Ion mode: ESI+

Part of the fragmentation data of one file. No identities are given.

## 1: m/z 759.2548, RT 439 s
- m=285.101 h=5
- m=271.085 h=100
- m=253.075 h=71
- m=245.106 h=10
- m=235.064 h=6
- m=227.096 h=30
- m=217.075 h=18
- m=199.064 h=26

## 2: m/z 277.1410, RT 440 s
- m=277.141 h=100
- m=234.969 h=1

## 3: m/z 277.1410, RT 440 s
- m=277.141 h=100
- m=234.969 h=1

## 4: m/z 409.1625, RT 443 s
- m=409.163 h=100
- m=289.105 h=1

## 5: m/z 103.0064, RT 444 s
- m=88.991 h=100
- m=86.096 h=28

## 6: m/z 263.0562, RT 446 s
- m=263.057 h=100
- m=252.933 h=6
- m=240.986 h=4
- m=234.922 h=5
- m=217.181 h=4
- m=203.143 h=6
- m=202.123 h=4
- m=104.992 h=24
- m=89.932 h=4

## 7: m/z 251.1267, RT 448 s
- m=158.013 h=6
- m=153.007 h=16
- m=149.060 h=18
- m=149.012 h=6
- m=134.997 h=90
- m=121.029 h=7
- m=116.986 h=100
- m=98.975 h=95

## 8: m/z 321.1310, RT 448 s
- m=321.131 h=100
- m=292.986 h=55
- m=274.975 h=55
- m=256.965 h=12
- m=238.195 h=3
- m=229.932 h=4
- m=222.946 h=3
- m=210.139 h=3
- m=190.021 h=3
- m=105.846 h=3
- m=90.866 h=3
- m=81.923 h=3
- m=78.955 h=3
- m=76.108 h=3

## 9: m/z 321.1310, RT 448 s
- m=321.131 h=100
- m=292.986 h=55
- m=274.975 h=55
- m=256.965 h=12
- m=238.195 h=3
- m=229.932 h=4
- m=222.946 h=3
- m=210.139 h=3
- m=190.021 h=3
- m=105.846 h=3
- m=90.866 h=3
- m=81.923 h=3
- m=78.955 h=3
- m=76.108 h=3

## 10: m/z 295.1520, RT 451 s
- m=295.152 h=100
- m=251.162 h=1
- m=234.922 h=1
- m=133.123 h=1
- m=106.073 h=1
- m=82.067 h=1
- m=81.981 h=1

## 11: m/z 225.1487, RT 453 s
- m=225.149 h=100
- m=197.022 h=3
- m=197.014 h=1
- m=195.018 h=1
- m=179.012 h=4
- m=179.003 h=3
- m=177.007 h=1
- m=164.850 h=1
- m=137.001 h=1
- m=136.993 h=3
- m=134.997 h=2
- m=118.990 h=3
- m=118.982 h=4
- m=116.986 h=4
- m=100.980 h=3
- m=100.971 h=3
- m=99.979 h=1
- m=98.975 h=6

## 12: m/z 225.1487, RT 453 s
- m=225.149 h=100
- m=197.022 h=3
- m=197.014 h=1
- m=195.018 h=1
- m=179.012 h=4
- m=179.003 h=3
- m=177.007 h=1
- m=164.850 h=1
- m=137.001 h=1
- m=136.993 h=3
- m=134.997 h=2
- m=118.990 h=3
- m=118.982 h=4
- m=116.986 h=4
- m=100.980 h=3
- m=100.971 h=3
- m=99.979 h=1
- m=98.975 h=6

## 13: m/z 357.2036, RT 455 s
- m=357.204 h=100
- m=357.125 h=2

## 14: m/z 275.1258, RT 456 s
- m=275.126 h=100
- m=257.267 h=3
- m=233.965 h=5
- m=215.143 h=26
- m=124.142 h=2
- m=108.889 h=2
- m=93.927 h=2
- m=87.037 h=2

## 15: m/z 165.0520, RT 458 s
- m=155.011 h=9
- m=155.003 h=10
- m=153.007 h=12
- m=151.045 h=11
- m=137.030 h=44
- m=137.001 h=51
- m=136.993 h=61
- m=134.997 h=35
- m=133.035 h=24
- m=119.019 h=100
- m=118.990 h=44
- m=118.982 h=80
- m=116.986 h=50
- m=100.980 h=38
- m=100.972 h=64
- m=98.975 h=44
- m=95.049 h=5
- m=91.054 h=5

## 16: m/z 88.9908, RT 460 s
- m=82.840 h=100
- m=80.827 h=93
- m=75.881 h=84

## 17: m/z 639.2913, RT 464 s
- m=639.291 h=42
- m=608.269 h=21
- m=607.265 h=100
- m=427.223 h=14
- m=395.197 h=38
- m=363.170 h=7
- m=195.065 h=28

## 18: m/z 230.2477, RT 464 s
- m=230.248 h=100
- m=212.237 h=2

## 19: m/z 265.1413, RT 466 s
- m=265.142 h=100
- m=247.134 h=16
- m=227.280 h=4
- m=219.138 h=6
- m=209.982 h=26
- m=205.122 h=4
- m=191.983 h=8
- m=191.972 h=59
- m=191.023 h=5
- m=173.961 h=5
- m=167.086 h=43
- m=150.969 h=6
- m=104.990 h=3
- m=86.015 h=3

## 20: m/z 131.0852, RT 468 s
- m=131.086 h=7
- m=116.986 h=53
- m=98.975 h=100

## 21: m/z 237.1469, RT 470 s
- m=237.148 h=63
- m=214.988 h=7
- m=209.982 h=38
- m=205.987 h=6
- m=195.138 h=9
- m=195.101 h=15
- m=195.018 h=8
- m=191.972 h=100
- m=181.086 h=7
- m=177.007 h=8
- m=173.961 h=6
- m=150.969 h=23
- m=134.996 h=8
- m=132.958 h=13
- m=116.986 h=11
- m=98.975 h=12

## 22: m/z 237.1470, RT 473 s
- m=237.149 h=19
- m=214.988 h=4
- m=209.982 h=30
- m=205.988 h=6
- m=195.138 h=4
- m=191.972 h=100
- m=173.961 h=5
- m=150.969 h=23
- m=132.958 h=15

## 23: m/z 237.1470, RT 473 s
- m=237.149 h=19
- m=214.988 h=4
- m=209.982 h=30
- m=205.988 h=6
- m=195.138 h=4
- m=191.972 h=100
- m=173.961 h=5
- m=150.969 h=23
- m=132.958 h=15

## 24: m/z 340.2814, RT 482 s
- m=340.282 h=100
- m=299.116 h=3
- m=264.269 h=3
- m=240.301 h=3
- m=204.848 h=2
- m=194.912 h=3
- m=172.929 h=2
- m=132.917 h=3
- m=109.920 h=2

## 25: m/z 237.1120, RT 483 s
- m=214.988 h=5
- m=209.982 h=33
- m=205.988 h=8
- m=195.102 h=54
- m=191.972 h=100
- m=173.961 h=6
- m=150.969 h=24
- m=132.958 h=14

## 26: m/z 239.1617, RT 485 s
- m=176.797 h=62
- m=150.969 h=100
- m=146.918 h=79
- m=132.958 h=77
- m=119.975 h=54

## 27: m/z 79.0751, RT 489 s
- m=79.054 h=100

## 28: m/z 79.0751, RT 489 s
- m=79.054 h=100

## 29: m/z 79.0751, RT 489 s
- m=79.054 h=100

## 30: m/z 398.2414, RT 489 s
- m=398.242 h=100
- m=381.065 h=2

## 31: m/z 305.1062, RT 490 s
- m=305.106 h=77
- m=300.120 h=5
- m=299.117 h=100
- m=288.208 h=16
- m=281.106 h=21
- m=255.127 h=4
- m=251.096 h=11
- m=237.117 h=30
- m=210.194 h=5
- m=192.183 h=10
- m=134.996 h=13
- m=116.986 h=28
- m=98.975 h=24

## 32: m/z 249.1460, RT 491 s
- m=249.147 h=100
- m=217.038 h=9
- m=207.054 h=8
- m=198.008 h=9
- m=197.144 h=10
- m=175.112 h=14
- m=153.857 h=8
- m=151.075 h=12
- m=147.117 h=12
- m=119.019 h=7
- m=109.101 h=10
- m=107.049 h=9
- m=97.101 h=14
- m=77.906 h=9

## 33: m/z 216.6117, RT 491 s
- m=201.105 h=25
- m=197.873 h=26
- m=196.244 h=25
- m=181.101 h=100
- m=166.078 h=44
- m=156.962 h=49
- m=138.951 h=32
- m=121.930 h=23
- m=107.049 h=27
- m=102.968 h=23
- m=90.029 h=21
- m=86.037 h=22
- m=78.972 h=22

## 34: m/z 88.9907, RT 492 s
- m=76.368 h=85
- m=76.341 h=100

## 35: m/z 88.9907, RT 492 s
- m=76.368 h=85
- m=76.341 h=100

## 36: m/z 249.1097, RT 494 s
- m=249.110 h=100
- m=244.141 h=5
- m=193.002 h=24
- m=176.853 h=6
- m=175.114 h=6
- m=127.887 h=7
- m=113.017 h=6
- m=75.008 h=5

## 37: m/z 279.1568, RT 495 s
- m=279.157 h=100
- m=254.936 h=1
- m=244.136 h=1
- m=177.007 h=4
- m=158.996 h=2
- m=149.023 h=1
- m=94.993 h=1

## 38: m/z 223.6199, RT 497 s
- m=158.013 h=4
- m=153.007 h=13
- m=149.012 h=6
- m=134.997 h=78
- m=116.986 h=100
- m=98.975 h=98

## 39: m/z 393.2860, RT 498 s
- m=376.259 h=100

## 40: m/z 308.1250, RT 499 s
- m=308.125 h=100
- m=262.322 h=1
- m=256.046 h=1
- m=202.143 h=1
- m=194.780 h=1
- m=193.957 h=1
- m=152.144 h=1
- m=118.971 h=1

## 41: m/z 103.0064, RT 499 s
- m=99.115 h=20
- m=88.991 h=100
- m=86.096 h=25

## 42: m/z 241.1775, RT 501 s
- m=222.148 h=7
- m=214.816 h=7
- m=194.980 h=12
- m=194.925 h=7
- m=170.980 h=32
- m=167.973 h=6
- m=166.985 h=6
- m=153.007 h=16
- m=152.969 h=100
- m=147.924 h=6
- m=138.972 h=7
- m=134.997 h=89
- m=134.959 h=16
- m=116.986 h=92
- m=98.976 h=69
- m=89.015 h=6

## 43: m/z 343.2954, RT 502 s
- m=240.232 h=100

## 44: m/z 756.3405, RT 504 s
- m=756.340 h=100
- m=688.197 h=1
- m=650.398 h=1
- m=544.271 h=5
- m=200.805 h=1
- m=187.906 h=1
- m=103.981 h=1
- m=102.110 h=1

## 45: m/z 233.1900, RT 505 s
- m=233.190 h=100
- m=217.159 h=3

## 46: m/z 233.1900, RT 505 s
- m=233.190 h=100
- m=217.159 h=3

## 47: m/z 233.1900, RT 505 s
- m=233.190 h=100
- m=217.159 h=3

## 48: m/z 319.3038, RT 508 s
- m=234.040 h=17
- m=233.037 h=100
- m=138.995 h=10
- m=121.028 h=4

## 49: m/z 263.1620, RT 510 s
- m=263.162 h=100
- m=252.933 h=41
- m=248.938 h=9
- m=234.922 h=100
- m=224.771 h=4
- m=216.912 h=29
- m=210.922 h=10
- m=154.144 h=5
- m=141.869 h=4
- m=104.992 h=36

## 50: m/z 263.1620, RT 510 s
- m=263.162 h=100
- m=252.933 h=41
- m=248.938 h=9
- m=234.922 h=100
- m=224.771 h=4
- m=216.912 h=29
- m=210.922 h=10
- m=154.144 h=5
- m=141.869 h=4
- m=104.992 h=36

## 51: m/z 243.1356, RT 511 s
- m=243.136 h=100
- m=214.986 h=34
- m=210.991 h=4
- m=196.976 h=85
- m=178.965 h=25
- m=172.975 h=7
- m=168.980 h=13
- m=154.965 h=37
- m=136.954 h=8

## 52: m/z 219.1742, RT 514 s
- m=219.174 h=100
- m=203.143 h=4
- m=195.018 h=2
- m=177.018 h=3
- m=177.007 h=4
- m=153.007 h=2
- m=149.060 h=1
- m=134.997 h=8
- m=116.986 h=10
- m=98.975 h=10

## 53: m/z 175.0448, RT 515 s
- m=161.041 h=14
- m=161.030 h=25
- m=151.045 h=5
- m=146.975 h=5
- m=137.030 h=50
- m=133.035 h=4
- m=119.019 h=100
- m=101.008 h=5

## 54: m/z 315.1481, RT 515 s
- m=273.138 h=100
- m=134.068 h=46
- m=98.975 h=80

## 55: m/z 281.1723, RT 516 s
- m=281.173 h=100
- m=153.861 h=1
- m=144.842 h=1
- m=119.155 h=1
- m=109.898 h=1
- m=83.907 h=1
- m=75.892 h=1

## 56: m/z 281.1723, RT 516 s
- m=281.173 h=100
- m=153.861 h=1
- m=144.842 h=1
- m=119.155 h=1
- m=109.898 h=1
- m=83.907 h=1
- m=75.892 h=1

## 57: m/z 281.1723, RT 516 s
- m=281.173 h=100
- m=153.861 h=1
- m=144.842 h=1
- m=119.155 h=1
- m=109.898 h=1
- m=83.907 h=1
- m=75.892 h=1

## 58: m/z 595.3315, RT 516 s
- m=595.331 h=30
- m=540.272 h=4
- m=539.268 h=23
- m=358.169 h=5
- m=354.167 h=5
- m=353.164 h=54
- m=349.169 h=5
- m=336.156 h=10
- m=335.154 h=100
- m=317.142 h=9

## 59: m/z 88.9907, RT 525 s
- m=89.115 h=100
- m=89.079 h=10
- m=89.060 h=18
- m=88.991 h=8

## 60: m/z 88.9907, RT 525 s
- m=89.115 h=100
- m=89.079 h=10
- m=89.060 h=18
- m=88.991 h=8
